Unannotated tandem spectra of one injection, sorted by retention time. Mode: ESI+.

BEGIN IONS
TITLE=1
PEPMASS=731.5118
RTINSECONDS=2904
153.1236 98
184.0737 160
226.9504 324
263.2313 152
307.2978 98
337.2716 585
338.2791 187
339.2924 550
340.2924 375
362.9259 176
392.2875 203
393.2937 113
430.9117 117
607.3951 172
608.4058 113
663.4620 226
665.5690 258
686.4387 730
687.4396 999
687.5548 121
688.4467 285
689.4465 156
END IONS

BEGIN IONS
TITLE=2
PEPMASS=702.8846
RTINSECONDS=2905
158.9640 70
184.0730 445
185.0769 55
226.9519 999
227.9574 50
264.2661 45
265.2588 40
294.9369 126
337.2726 96
339.2864 103
340.2937 43
362.9272 171
364.2561 50
430.9124 93
END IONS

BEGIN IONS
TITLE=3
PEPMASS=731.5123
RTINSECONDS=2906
125.1004 104
135.1105 93
136.1199 104
147.1218 90
184.0724 168
226.9518 333
294.9460 97
307.3005 107
337.2751 247
338.2746 269
339.2914 251
340.2962 172
392.2937 107
430.9160 140
551.3235 165
607.3942 150
608.3887 107
665.5677 104
685.4399 125
686.4363 999
687.4412 899
688.4475 233
END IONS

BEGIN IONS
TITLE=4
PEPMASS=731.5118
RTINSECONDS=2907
158.9648 89
184.0733 170
226.9541 439
307.3053 92
312.3280 89
337.2743 673
338.2754 230
339.2894 528
340.2886 124
362.9315 120
367.3208 89
390.2779 96
392.2877 188
430.9229 113
551.3278 174
607.3894 159
663.4449 251
665.5823 124
685.4367 96
686.4410 999
687.4441 740
688.4432 283
END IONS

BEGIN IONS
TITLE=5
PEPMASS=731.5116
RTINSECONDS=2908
97.0986 100
226.9520 476
249.0818 81
307.2921 133
337.2705 383
338.2756 310
339.2901 313
340.2890 206
362.9187 147
391.2802 81
392.2939 195
495.2682 81
497.2826 155
552.3305 92
607.3841 140
609.4003 103
665.5707 144
686.4391 999
687.4375 822
688.4457 192
704.4354 118
706.4498 85
END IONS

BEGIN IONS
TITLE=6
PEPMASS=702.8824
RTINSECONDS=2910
158.9636 141
184.0751 357
226.9520 999
227.9563 50
264.2673 65
294.9403 58
337.2738 153
339.2900 81
362.9256 255
430.9153 97
END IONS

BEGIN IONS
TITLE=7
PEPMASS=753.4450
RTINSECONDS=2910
120.9666 100
141.1623 82
158.9627 195
164.0092 247
226.9483 100
307.2962 85
330.3062 76
339.2889 97
361.2765 146
362.2752 94
387.2993 76
414.2802 79
417.4878 82
484.2687 76
613.5543 82
614.5638 79
615.5653 94
685.4335 999
686.4379 417
687.4513 238
750.5410 122
751.5453 140
END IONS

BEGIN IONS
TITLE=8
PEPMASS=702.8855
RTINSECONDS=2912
125.0017 48
158.9648 197
184.0736 475
226.9530 999
227.9554 75
294.9431 185
295.9490 47
337.2741 126
338.2731 64
339.2894 215
362.9290 250
363.9341 48
364.2614 42
430.9178 79
END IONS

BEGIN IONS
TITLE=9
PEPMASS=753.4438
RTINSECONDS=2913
123.1070 82
141.1599 89
164.0079 483
184.0729 260
226.9517 242
327.3175 89
337.2798 103
339.2913 203
361.2762 235
362.2800 85
394.2857 92
439.2355 121
613.5485 103
613.5885 117
685.4377 999
686.4379 665
687.4474 153
707.4888 85
708.4976 100
709.5211 96
711.4989 89
750.5473 235
END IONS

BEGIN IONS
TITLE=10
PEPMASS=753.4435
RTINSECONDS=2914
95.9295 82
106.0743 79
120.9650 106
164.0079 487
165.0121 103
184.0739 136
226.9550 79
245.2252 88
307.3008 100
337.2767 130
339.2923 148
361.2701 197
362.2736 106
394.3146 85
430.9080 124
613.5477 103
614.5500 97
685.4361 999
686.4377 605
687.4482 160
707.4839 112
710.5182 94
END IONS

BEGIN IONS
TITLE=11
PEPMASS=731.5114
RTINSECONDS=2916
105.0692 71
110.1088 84
184.0697 167
226.9514 390
249.1918 84
255.9341 80
289.7354 80
331.9447 71
337.2757 402
339.2883 489
340.2899 145
363.9175 77
365.2955 114
392.2924 136
433.0872 80
607.3784 158
663.4572 108
685.4197 84
686.4338 625
687.3213 80
687.4387 999
688.4490 210
END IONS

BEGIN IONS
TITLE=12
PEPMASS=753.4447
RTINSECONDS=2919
119.0885 104
120.9632 91
164.0081 358
184.0751 162
226.9535 155
306.2868 68
307.2970 142
337.2763 84
339.2917 165
361.2742 172
362.2802 104
418.3184 71
611.6079 66
613.5603 129
685.4376 999
686.4402 662
687.4434 215
707.5163 124
708.5063 66
709.3796 71
711.3873 66
751.5563 74
END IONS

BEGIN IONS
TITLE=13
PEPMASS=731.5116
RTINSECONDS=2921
151.1129 85
169.2008 88
226.9523 387
227.9590 92
294.3181 103
306.2844 129
307.2914 88
337.2715 457
338.2752 217
339.2899 734
340.2915 96
392.2928 192
400.9025 92
607.3913 210
608.3840 92
663.4456 144
664.4504 125
665.5752 170
666.5784 96
686.4377 999
687.4409 959
688.4556 273
END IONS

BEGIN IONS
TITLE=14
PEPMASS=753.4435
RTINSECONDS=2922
120.9675 155
145.9987 79
158.9630 89
164.0089 194
184.0764 107
189.1740 73
203.1755 142
204.1799 63
226.9542 97
309.3033 63
337.2680 134
339.2911 170
361.2685 325
362.2789 118
469.9205 63
613.5532 150
685.4339 999
686.4428 391
687.4425 105
707.5071 87
708.5107 76
750.5173 84
END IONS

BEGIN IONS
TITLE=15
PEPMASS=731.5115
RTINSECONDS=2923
121.1057 79
158.9637 125
184.0711 373
185.0756 82
226.9506 300
337.2728 293
338.2778 129
339.2866 481
340.2893 145
365.1392 82
496.2541 86
551.3380 105
552.3340 109
607.3805 178
608.3971 89
663.4484 96
666.5701 211
685.4352 132
686.4365 590
687.4430 999
688.4422 175
689.4310 92
END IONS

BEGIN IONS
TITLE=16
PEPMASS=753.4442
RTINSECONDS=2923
156.1819 77
164.0075 442
184.0682 68
226.9489 137
265.1918 68
337.2791 68
338.2775 68
339.2938 94
361.2712 126
392.2913 77
414.2879 68
428.2552 86
614.5593 88
685.4331 999
686.4324 322
687.4453 91
691.4597 80
707.4962 91
709.3896 80
713.3642 77
750.5407 77
751.5356 80
END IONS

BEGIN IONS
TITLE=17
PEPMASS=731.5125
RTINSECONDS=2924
95.0744 97
97.0620 90
119.0861 125
184.0737 121
226.9537 184
307.2946 132
337.2733 572
338.2738 170
339.2881 555
340.2855 108
365.3026 177
390.2873 121
392.2953 121
607.3851 101
663.5125 101
665.5607 128
665.5914 108
685.4335 118
686.4375 652
687.4438 999
688.4495 156
689.4421 97
END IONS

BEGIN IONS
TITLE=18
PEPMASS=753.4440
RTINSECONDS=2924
94.0639 140
95.0887 100
120.9661 92
121.1036 92
164.0080 601
184.0682 125
226.9523 188
295.9473 100
311.2495 96
339.2865 136
361.2744 229
362.9203 136
611.5493 111
613.5507 210
614.5534 96
685.4357 999
686.4368 571
687.4456 409
709.5115 184
711.3803 96
750.5497 155
751.5812 111
END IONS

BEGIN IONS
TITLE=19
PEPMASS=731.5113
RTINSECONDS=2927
158.9631 119
184.0768 125
226.9521 186
294.9385 93
308.2962 132
337.2736 491
338.2715 167
339.2896 401
340.2939 141
362.9474 119
392.2940 183
393.2937 100
607.3983 129
608.3953 106
663.4574 116
664.4562 100
665.5759 238
666.5588 109
686.4363 999
687.4443 858
688.4500 273
689.4631 103
END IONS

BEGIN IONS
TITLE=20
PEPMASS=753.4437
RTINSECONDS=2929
120.9653 175
135.1233 62
146.9820 64
164.0078 329
184.0763 76
226.9529 157
291.2716 58
337.2703 62
339.2872 81
361.2769 108
362.9289 71
415.2883 60
426.7304 58
430.9113 58
441.2359 92
613.5618 76
614.5502 83
685.4352 999
686.4370 331
687.4354 124
708.5021 81
750.5434 71
END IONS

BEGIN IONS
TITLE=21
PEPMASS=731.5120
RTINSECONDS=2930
184.0745 229
226.9526 483
242.9244 150
294.3161 133
307.2856 108
337.2737 400
338.2777 250
339.2873 612
354.3434 112
392.2837 158
430.9173 108
551.3365 112
587.5520 142
607.3852 237
608.3876 162
663.4514 237
665.5618 129
666.5652 142
685.4285 191
686.4390 999
687.4402 612
688.4426 354
END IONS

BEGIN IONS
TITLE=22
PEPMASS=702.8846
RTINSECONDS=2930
158.9626 91
184.0741 317
226.9510 999
227.9543 94
294.9383 70
337.2751 131
339.2859 99
362.9262 299
363.9195 41
430.9108 95
END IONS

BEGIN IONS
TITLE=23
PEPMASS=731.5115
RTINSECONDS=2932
137.1310 100
158.9641 131
184.0723 378
226.9520 417
337.2774 347
338.2766 131
339.2894 463
340.2892 289
362.9335 139
365.3032 135
392.2945 231
393.3084 96
415.2807 89
420.8864 100
476.1477 89
551.3250 204
664.4580 208
685.4424 143
686.4326 987
687.4421 999
688.4441 266
728.7065 96
END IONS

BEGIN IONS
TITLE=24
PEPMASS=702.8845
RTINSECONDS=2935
158.9634 102
184.0741 307
226.9515 999
279.2669 43
294.9389 84
337.2762 76
339.2894 153
340.2919 42
362.9282 315
430.9125 92
END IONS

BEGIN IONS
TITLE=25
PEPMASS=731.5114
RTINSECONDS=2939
121.1037 174
184.0741 267
191.1921 119
226.9512 440
313.2722 123
337.2751 347
338.2831 199
339.2870 626
340.2907 119
352.9008 127
362.9261 110
392.2895 245
393.2923 97
607.3891 334
608.4016 186
663.4470 106
664.4851 157
665.5745 300
666.5683 123
686.4406 745
687.4453 999
688.4429 233
END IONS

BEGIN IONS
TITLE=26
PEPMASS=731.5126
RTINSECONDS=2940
121.1006 144
184.0736 229
226.9490 284
263.2405 125
337.2790 251
338.2754 217
339.2924 575
340.3039 214
362.9270 173
390.2820 100
392.2967 118
393.2958 103
430.9195 181
551.3278 107
607.3950 177
663.4578 125
664.4559 147
685.4216 166
686.4417 999
687.4434 774
688.4529 232
689.4354 107
END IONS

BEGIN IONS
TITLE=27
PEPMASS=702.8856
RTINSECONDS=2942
158.9642 100
184.0737 365
185.0739 73
226.9528 999
227.9556 78
228.9578 40
294.9409 91
337.2744 116
339.2904 152
340.2929 50
362.9263 399
364.2620 40
430.9128 97
END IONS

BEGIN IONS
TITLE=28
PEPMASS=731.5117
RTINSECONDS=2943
95.0901 99
111.1187 99
155.0091 133
158.9607 114
184.0731 122
226.9512 225
242.9258 145
307.8579 103
337.2722 633
338.2755 233
339.2875 621
340.2872 343
362.9199 130
607.4008 111
663.4548 187
664.4583 133
665.5699 145
666.5695 118
685.4271 168
686.4412 999
687.4428 896
688.4460 214
END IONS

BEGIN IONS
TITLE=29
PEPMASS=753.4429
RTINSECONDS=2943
107.0869 96
113.1249 89
137.1310 132
164.0117 310
183.2117 96
226.9528 107
307.3027 168
337.2745 171
339.2856 157
361.2710 193
362.2791 150
362.9265 125
392.3062 114
415.2815 93
589.5521 103
613.5472 196
614.5733 93
685.4359 999
686.4363 553
687.4486 318
709.3803 107
750.5472 103
END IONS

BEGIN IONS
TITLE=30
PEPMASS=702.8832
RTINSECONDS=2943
121.1059 52
158.9639 118
184.0741 345
185.0790 110
226.9517 999
227.9551 66
294.9384 88
337.2736 101
338.2720 52
339.2868 105
362.9276 367
430.9127 81
END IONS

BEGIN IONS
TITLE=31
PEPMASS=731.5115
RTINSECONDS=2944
109.1014 170
149.1351 85
158.9646 213
184.0737 184
226.9520 191
284.9130 92
337.2733 510
338.2773 181
339.2883 602
340.2903 113
362.9274 142
371.1438 99
392.2831 177
551.3331 110
587.5359 103
607.3974 89
663.4518 213
665.5667 152
686.4390 673
687.4399 999
688.4476 294
689.4422 103
END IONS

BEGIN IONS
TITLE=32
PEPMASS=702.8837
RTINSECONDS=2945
149.1351 42
158.9633 139
184.0748 240
226.9524 999
294.9379 95
337.2751 82
339.2865 70
340.2957 69
362.9264 223
430.9177 73
END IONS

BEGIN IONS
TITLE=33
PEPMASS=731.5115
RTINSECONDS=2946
93.0730 102
109.1035 113
184.0759 254
195.1852 94
226.9510 418
294.9360 116
307.2956 113
337.2732 305
338.2749 109
339.2886 225
340.3015 127
430.9127 120
607.4005 127
664.4636 105
665.5663 153
666.5673 145
685.4244 98
686.4400 999
687.4443 698
688.4479 443
689.4513 105
705.4581 131
END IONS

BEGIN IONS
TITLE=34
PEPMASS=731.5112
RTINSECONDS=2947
98.9853 75
151.1442 79
158.9680 75
184.0754 198
226.9544 299
308.3015 116
337.2756 478
339.2896 358
340.2975 182
362.9235 210
365.3060 91
390.2828 119
466.3190 97
607.3940 88
608.3979 101
609.3978 101
663.4372 94
665.5727 154
685.4474 135
686.4385 528
687.4445 999
688.4548 217
END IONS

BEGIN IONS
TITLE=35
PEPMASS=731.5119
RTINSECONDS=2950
158.9611 129
184.0724 164
186.0780 90
226.9506 167
294.3131 125
337.2745 504
338.2807 250
339.2899 299
340.2914 100
341.2914 164
392.2981 193
430.9095 106
551.3262 183
607.3969 145
608.4355 138
663.4605 125
664.4497 173
666.5709 106
686.4410 983
687.4435 999
688.4537 276
689.4463 106
END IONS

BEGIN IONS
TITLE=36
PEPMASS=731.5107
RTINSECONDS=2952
95.0630 78
95.0842 81
184.0764 152
226.9522 186
227.9624 74
265.9700 71
307.3056 78
337.2753 360
338.2787 211
339.2897 540
340.2912 105
393.2966 81
551.3373 133
579.4061 84
607.3848 93
663.4493 168
664.4554 84
665.5648 195
685.4575 105
686.4405 754
687.4469 999
688.4459 174
END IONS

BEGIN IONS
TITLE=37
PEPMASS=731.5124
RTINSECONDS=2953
184.0733 226
305.1813 94
307.2935 117
337.2723 569
338.2767 275
338.3744 87
339.2892 524
340.2979 147
341.3034 94
390.2758 151
392.2923 215
430.9139 211
551.3256 226
591.5331 106
607.3845 124
663.4686 234
664.4600 106
665.5761 158
685.4394 185
686.4373 999
687.4439 931
688.4351 132
END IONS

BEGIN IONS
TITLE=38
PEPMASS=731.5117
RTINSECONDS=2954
97.0660 84
107.0840 135
123.1182 84
184.0752 143
226.9485 260
242.9233 91
265.2574 77
329.2350 77
337.2749 626
338.2773 194
339.2896 329
340.2951 135
392.2925 150
393.2899 139
465.2176 113
588.5506 88
607.3932 157
634.8738 80
664.4653 113
686.4432 615
687.4391 999
688.4476 172
END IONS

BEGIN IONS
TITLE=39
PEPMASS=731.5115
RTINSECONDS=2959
163.1610 87
245.2281 132
263.2338 87
263.2564 104
292.2959 97
307.3016 143
308.2993 87
337.2734 400
338.2841 160
339.2931 456
340.2937 171
392.2942 122
393.2859 122
465.2247 90
587.5487 118
635.0997 87
665.5636 181
666.5719 118
686.4391 779
686.5344 104
687.4443 999
688.4471 185
END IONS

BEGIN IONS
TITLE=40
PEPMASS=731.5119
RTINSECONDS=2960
125.1361 101
146.0003 94
184.0713 161
189.1414 94
226.9505 248
247.2402 113
307.2964 143
313.2690 113
337.0167 113
337.2719 440
339.2903 334
339.3359 98
340.2983 199
392.2906 240
465.2206 146
609.3820 101
663.4593 105
665.5760 176
686.4388 793
687.4449 999
688.4462 154
689.4335 109
END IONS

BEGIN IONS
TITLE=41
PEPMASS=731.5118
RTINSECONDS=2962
97.0992 92
121.1036 96
163.1451 78
184.0743 166
226.9508 170
289.1533 81
308.2992 128
329.2326 78
337.2725 500
339.2901 213
392.2936 120
393.2978 131
551.3123 89
553.3367 78
607.3911 120
608.4299 92
664.4550 110
665.5784 106
686.4387 999
687.4422 858
688.4473 322
689.0697 81
END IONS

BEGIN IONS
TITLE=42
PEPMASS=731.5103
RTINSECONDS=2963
184.0748 120
226.9541 116
337.2711 409
338.2777 158
339.2923 515
340.2884 255
362.9320 109
364.2702 124
391.2902 90
392.2880 252
552.3276 128
589.5463 90
607.3856 98
663.4617 169
664.4706 101
665.5660 184
666.5734 116
685.4509 90
686.4382 807
687.4413 999
688.4409 357
689.4281 98
END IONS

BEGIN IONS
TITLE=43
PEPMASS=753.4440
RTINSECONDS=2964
88.1156 105
120.9655 171
164.0079 396
226.9536 143
227.9610 120
295.2025 95
361.2759 101
362.2775 95
363.2821 89
397.2272 86
439.2530 95
441.2386 111
465.2158 105
613.5560 184
615.5472 114
685.4329 999
686.4395 517
687.4382 282
707.4985 136
708.5008 149
751.3644 86
751.5526 127
END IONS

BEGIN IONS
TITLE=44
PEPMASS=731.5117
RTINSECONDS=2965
155.0089 77
175.1564 88
179.1839 77
184.0728 238
226.9448 91
307.3011 81
329.2441 140
337.2769 610
338.2737 231
339.2914 350
340.2902 144
390.2806 102
607.3942 91
664.4477 81
665.5837 112
666.5726 88
685.4343 172
686.4456 999
687.3519 98
687.4395 757
687.5383 116
688.4417 249
END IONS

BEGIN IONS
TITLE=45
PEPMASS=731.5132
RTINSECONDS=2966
109.0992 87
150.1393 94
158.9669 133
184.0739 168
226.9532 115
247.2493 119
294.9459 101
307.3003 140
308.2992 91
337.2761 175
338.2804 185
339.2897 276
340.2885 140
365.3063 122
576.1265 84
588.5413 115
607.3876 171
685.4405 94
686.4399 999
687.4426 856
688.4398 412
689.4500 112
END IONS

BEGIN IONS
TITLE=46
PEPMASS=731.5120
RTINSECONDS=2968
119.0862 171
161.1316 115
163.1529 94
265.2893 102
307.2992 137
326.9936 107
337.2752 491
338.2756 196
339.2909 768
340.2920 149
362.9365 107
392.2907 222
393.2924 115
465.2163 128
607.3853 252
663.4520 132
665.5663 107
685.4474 124
686.2999 120
686.4389 999
687.4378 905
688.4489 444
END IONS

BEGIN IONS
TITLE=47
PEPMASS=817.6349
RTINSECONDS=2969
139.0699 550
153.1112 475
156.1439 924
158.0940 575
158.9619 699
164.0096 699
184.0722 550
226.9482 824
242.9259 525
362.9277 625
427.2765 525
446.8727 550
488.8810 575
511.2960 550
512.2900 500
677.5665 575
685.4390 999
686.4492 725
703.4463 725
757.5122 525
761.5388 575
814.2079 500
END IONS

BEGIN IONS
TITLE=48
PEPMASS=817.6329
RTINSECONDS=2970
146.9783 266
157.0791 400
158.0903 233
158.9653 189
164.0145 400
184.0747 166
184.1003 278
226.9515 477
242.9277 178
362.9279 144
398.2235 244
430.9159 178
465.2135 677
466.2171 144
511.4189 244
551.3035 222
637.5505 255
677.5297 211
685.4273 999
686.4405 144
757.5098 411
762.5588 178
END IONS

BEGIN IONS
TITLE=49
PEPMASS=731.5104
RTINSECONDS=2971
147.1168 105
184.0708 195
307.3058 126
312.3347 90
313.2722 148
337.2753 252
338.2812 137
339.2896 487
340.2883 188
341.2888 133
371.1735 87
390.0887 108
392.2928 148
393.2975 94
607.3936 130
608.3799 97
663.4382 231
665.5645 123
666.5570 90
686.4343 999
687.4384 891
688.4434 224
END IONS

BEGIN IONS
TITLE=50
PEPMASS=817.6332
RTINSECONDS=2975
146.9845 281
153.1454 225
156.1360 281
157.0829 971
184.0725 534
226.9573 366
272.0970 323
305.2749 310
329.2408 281
333.1555 352
350.1613 310
410.8560 310
430.9048 267
465.2241 310
466.2243 267
637.5470 281
666.4611 267
685.4361 999
746.4966 366
757.4935 338
761.5305 267
815.6426 281
END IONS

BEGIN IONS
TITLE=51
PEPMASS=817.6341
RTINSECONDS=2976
146.9842 543
150.1294 434
156.1395 456
157.0798 782
158.0807 456
158.9643 413
164.0082 413
184.0733 825
226.9526 673
227.9528 434
238.0885 500
287.0034 434
329.2481 543
378.9781 434
413.2685 456
430.9209 413
465.2065 695
635.5192 413
661.4495 434
685.4253 999
757.5142 912
775.5235 434
END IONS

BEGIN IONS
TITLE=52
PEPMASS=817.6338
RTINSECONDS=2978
120.9637 328
150.1297 328
154.1290 371
156.1376 343
157.0841 285
159.0699 285
164.0058 300
184.0717 585
226.9485 999
329.2413 271
353.2594 271
430.9037 314
465.2179 457
481.1862 243
685.4325 614
757.5175 243
761.5421 328
761.5867 214
813.6949 328
END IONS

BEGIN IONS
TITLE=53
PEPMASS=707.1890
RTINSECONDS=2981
184.0734 176
226.9524 756
227.9541 353
287.0006 193
294.9402 361
313.2701 218
329.2433 462
330.2411 428
433.0457 227
434.1096 185
440.1450 185
465.2238 336
495.2692 277
551.3306 705
607.3929 999
608.3961 663
641.4674 479
663.4451 974
664.4636 445
665.4689 193
691.8474 185
703.4908 260
END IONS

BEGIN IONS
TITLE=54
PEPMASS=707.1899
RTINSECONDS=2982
158.9618 480
184.0741 480
226.9530 382
227.9534 352
329.2492 529
330.2448 264
333.1771 245
362.9223 343
439.2097 255
495.2676 294
496.2659 255
551.3217 872
552.3322 617
607.3997 343
608.3964 421
609.3945 303
636.3575 255
641.4848 352
642.4686 401
663.4536 999
664.4601 372
665.4560 333
END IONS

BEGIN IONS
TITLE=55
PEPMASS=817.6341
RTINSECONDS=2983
155.1501 218
156.1382 376
157.0799 435
158.9631 237
164.0077 218
184.0735 633
226.9522 999
252.7126 237
329.2406 257
362.9321 495
378.9077 247
398.2321 218
408.1522 247
412.8570 237
413.2651 218
430.9159 435
465.2188 485
480.8832 227
566.9023 277
677.5308 336
685.4407 574
761.5301 297
END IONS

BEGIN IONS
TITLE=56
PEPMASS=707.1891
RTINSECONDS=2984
104.1074 138
158.9657 193
184.0755 795
185.0838 144
216.9236 177
226.9516 806
228.9609 160
232.9024 144
265.9744 155
329.2414 177
352.9082 127
356.0615 121
358.0561 121
551.3318 243
552.3390 210
607.3888 906
608.3975 315
609.3925 166
641.4708 177
663.4540 999
664.4465 414
665.4533 243
END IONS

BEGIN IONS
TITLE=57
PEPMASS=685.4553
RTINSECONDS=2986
137.0120 129
158.9644 188
203.9299 135
223.0703 211
226.9507 999
299.0539 129
329.2414 123
330.2491 141
362.9301 188
379.1293 176
397.2138 176
411.1214 123
419.9969 147
430.9079 170
430.9341 200
431.0904 129
465.2141 482
466.2118 123
486.4224 135
489.0625 123
491.1430 147
665.2801 141
END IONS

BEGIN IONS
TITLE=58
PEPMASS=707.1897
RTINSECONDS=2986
158.9650 201
184.0728 346
226.9509 999
258.8841 134
310.2725 134
340.3010 279
362.9232 262
363.9371 184
465.2126 179
495.2553 184
507.1416 167
551.3279 173
552.3358 162
607.3940 564
608.4058 257
609.3987 145
641.4688 402
642.4892 240
663.4464 793
664.3933 140
664.4572 257
665.4600 151
END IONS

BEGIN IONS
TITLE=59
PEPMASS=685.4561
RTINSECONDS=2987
158.9655 168
184.0735 126
218.9237 121
226.9504 999
294.9359 105
353.2891 110
357.0922 116
359.0287 131
378.9088 105
397.2310 205
402.9312 121
413.2648 116
431.0740 110
434.8882 105
465.1658 110
471.2832 131
491.2313 110
555.3774 105
573.3574 105
618.5638 110
619.5236 189
675.3638 116
END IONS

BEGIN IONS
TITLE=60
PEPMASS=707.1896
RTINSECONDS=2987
158.9627 167
184.0707 354
226.9525 999
227.9560 330
228.9599 115
242.9262 244
294.9425 129
295.9531 139
362.9269 258
363.9426 177
466.2256 120
495.2670 234
551.3267 383
552.3336 220
607.3903 736
608.3936 148
641.4766 115
643.5193 115
663.4576 354
664.4561 124
665.4503 143
705.5015 115
END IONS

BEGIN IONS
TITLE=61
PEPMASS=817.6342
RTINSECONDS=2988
155.1252 126
157.0758 133
226.9523 999
227.9560 196
337.2756 139
348.3514 133
362.9262 544
365.1506 139
398.2358 133
430.9193 285
465.2130 133
466.2309 145
475.1323 152
498.9004 183
533.1984 240
583.8735 133
636.8687 145
685.4316 202
686.4360 171
734.9548 139
761.5392 202
770.8970 139
END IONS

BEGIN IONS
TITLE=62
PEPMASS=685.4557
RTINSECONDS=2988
57.0803 153
115.1191 209
158.9644 282
164.0069 177
226.9506 999
242.9220 177
265.9646 161
271.1138 169
298.9132 161
329.2399 395
354.2877 177
355.0604 580
362.9315 475
397.2301 218
413.1761 169
422.8336 161
465.2255 403
466.2240 161
539.3173 185
619.5281 193
682.5856 209
683.9299 177
END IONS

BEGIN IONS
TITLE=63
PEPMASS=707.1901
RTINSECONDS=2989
174.9407 127
184.0718 319
185.0829 122
226.9518 999
227.9556 131
228.9576 169
294.9408 145
295.9542 136
355.0627 108
362.9336 230
364.9373 159
430.9130 141
431.0948 131
551.3300 361
566.8922 113
607.3939 511
608.3904 291
641.4752 141
663.4587 366
664.4551 277
665.4520 141
665.9012 122
END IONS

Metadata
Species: Homo sapiens
Acquired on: maXis
Study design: Sputum samples from people with cystic fibrosis are compared with samples from non-CF (healthy) individuals by LC-MS/MS on a maXis instrument. The design supports a comparison of disease groups.
Sample: material: sputum; method: maXis instrument, HPLC; clinical group: cystic fibrosis
Dataset: CF sputum HPLC CF v non-CF maxis
Accession: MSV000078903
